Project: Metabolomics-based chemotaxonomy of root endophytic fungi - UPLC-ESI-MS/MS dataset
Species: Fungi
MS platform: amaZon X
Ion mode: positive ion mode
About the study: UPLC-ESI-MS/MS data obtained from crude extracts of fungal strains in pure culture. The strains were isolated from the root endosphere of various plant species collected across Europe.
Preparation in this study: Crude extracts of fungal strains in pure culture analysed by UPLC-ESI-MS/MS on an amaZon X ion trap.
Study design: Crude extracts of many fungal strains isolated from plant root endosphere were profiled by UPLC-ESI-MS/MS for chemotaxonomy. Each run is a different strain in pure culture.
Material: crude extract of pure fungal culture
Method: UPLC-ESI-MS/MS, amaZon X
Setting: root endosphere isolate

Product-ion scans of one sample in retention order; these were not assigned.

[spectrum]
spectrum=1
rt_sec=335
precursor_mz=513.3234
m/e,int %
245.0702,65
246.1013,12
373.1602,15
437.2026,15
454.0624,12
455.2127,26
461.1156,14
465.2008,15
467.2511,15
477.2230,18
494.0278,25
495.1728,100
496.2680,36
497.2546,45

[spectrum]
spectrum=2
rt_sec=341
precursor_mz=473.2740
m/e,int %
263.1393,15
279.1058,16
299.1346,15
315.1664,13
375.1639,12
419.2558,32
435.2194,19
436.2090,20
437.2305,71
442.3525,14
453.2589,52
454.1807,37
455.2506,100
456.2689,28

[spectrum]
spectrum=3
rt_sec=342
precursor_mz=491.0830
m/e,int %
329.1896,12
375.1304,12
403.1319,12
404.1285,13
405.1829,11
435.1830,27
437.1769,20
453.2136,57
454.2221,23
455.2264,26
471.2313,100
472.2070,42
473.2222,87
474.1205,20

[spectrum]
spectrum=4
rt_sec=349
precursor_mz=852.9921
m/e,int %
398.3055,23
399.3087,5
706.4186,100
707.3456,46
707.5200,6
708.3560,12

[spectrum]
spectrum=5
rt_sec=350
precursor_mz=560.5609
m/e,int %
301.0846,3
366.2508,4
380.3488,18
381.2872,6
398.3279,100
399.3096,36
463.3011,3
474.1411,3

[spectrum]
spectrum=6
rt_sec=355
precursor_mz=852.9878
m/e,int %
398.3228,30
399.3396,7
706.4189,100
706.7224,4
707.3690,47
708.4370,11

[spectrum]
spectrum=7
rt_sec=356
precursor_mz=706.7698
m/e,int %
380.3040,7
398.3353,56
399.2930,16
400.3179,4
560.3728,100
561.3323,42
562.3831,6

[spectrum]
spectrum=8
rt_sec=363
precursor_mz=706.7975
m/e,int %
380.2813,10
398.3046,45
399.3257,13
560.3413,100
561.3291,39
562.3664,7
646.0539,4
671.1441,5
687.2217,4

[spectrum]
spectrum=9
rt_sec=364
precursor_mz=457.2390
m/e,int %
265.1498,16
283.1080,16
293.1940,35
351.1717,19
353.1659,15
403.2226,17
409.2470,24
419.2504,32
421.2343,55
422.2349,17
437.2217,73
438.2438,15
439.2332,100
440.2269,42

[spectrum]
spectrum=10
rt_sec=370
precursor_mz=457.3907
m/e,int %
265.1597,14
281.1539,18
299.1386,29
317.1187,13
369.1397,14
403.2407,29
409.2102,13
419.2377,17
421.2451,61
422.2272,17
437.2067,75
438.2515,32
439.2442,100
440.2390,28

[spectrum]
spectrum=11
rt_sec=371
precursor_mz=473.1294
m/e,int %
229.1002,14
283.1588,15
377.1638,14
419.2153,17
425.2429,13
435.1772,26
436.1898,12
437.2528,57
438.2568,21
441.2731,14
453.1936,100
454.2372,24
455.2270,87
456.2455,21

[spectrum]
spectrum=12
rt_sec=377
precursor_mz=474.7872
m/e,int %
221.1274,22
263.1316,31
347.1510,68
348.2252,18
419.2067,24
421.2104,24
437.2426,56
438.2361,18
439.2183,45
440.2608,15
455.2030,100
456.1967,32
457.2282,78
458.2616,18
